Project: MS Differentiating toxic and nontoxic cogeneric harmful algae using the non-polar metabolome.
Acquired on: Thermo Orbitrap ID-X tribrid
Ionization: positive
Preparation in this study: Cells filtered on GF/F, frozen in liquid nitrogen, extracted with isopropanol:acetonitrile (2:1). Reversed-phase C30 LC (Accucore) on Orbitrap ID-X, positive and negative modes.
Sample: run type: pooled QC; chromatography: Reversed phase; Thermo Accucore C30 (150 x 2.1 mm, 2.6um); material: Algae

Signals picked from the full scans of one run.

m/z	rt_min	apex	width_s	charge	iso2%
1749.482	8.08	1.8e6	7	1	60
1747.476	8.08	1.4e6	5	-	-
1041.904	8.08	1.4e6	3	1	-
1671.444	8.08	1.2e6	4	1	-
867.666	8.08	8.3e5	5	1	-
1595.414	8.08	7.9e5	2	1	-
1733.496	8.09	1.5e6	3	1	61
1204.909	8.09	9.0e5	4	-	-
1502.131	8.09	5.6e5	5	-	-
882.755	8.10	3.0e6	8	-	-
850.786	8.10	2.6e6	4	1	-
495.441	8.10	2.4e6	4	1	-
832.739	8.10	2.4e6	6	1	23
549.488	8.10	2.3e6	4	1	-
771.718	8.10	2.3e6	3	-	-
1164.916	8.10	1.5e6	9	1	-
173.448	8.10	1.2e6	3	-	-
836.770	8.10	1.1e6	4	1	-
523.472	8.10	1.0e6	6	-	-
884.762	8.10	7.7e5	8	-	-
1186.004	8.10	6.4e5	3	-	-
1086.870	8.10	6.3e5	6	1	-
808.754	8.10	6.0e5	4	-	-
910.777	8.10	5.8e5	7	-	-
835.750	8.10	5.8e5	4	-	-
1550.353	8.11	2.6e6	3	1	64
1519.382	8.11	1.8e6	3	1	50
1525.341	8.11	6.5e5	2	-	-
524.475	8.11	5.6e5	3	-	-
773.663	8.12	2.5e6	4	1	21
972.802	8.12	1.2e6	3	-	-
1602.384	8.12	8.7e5	4	1	55
1475.069	8.12	7.3e5	8	1	-
1597.428	8.13	2.6e6	6	1	80
1673.458	8.13	2.4e6	7	1	63
173.449	8.13	1.1e6	3	-	-
1628.397	8.13	7.1e5	8	1	-
1142.923	8.13	5.7e5	6	-	-
1451.302	8.13	2.7e6	3	1	39
1623.444	8.13	2.4e6	4	1	77
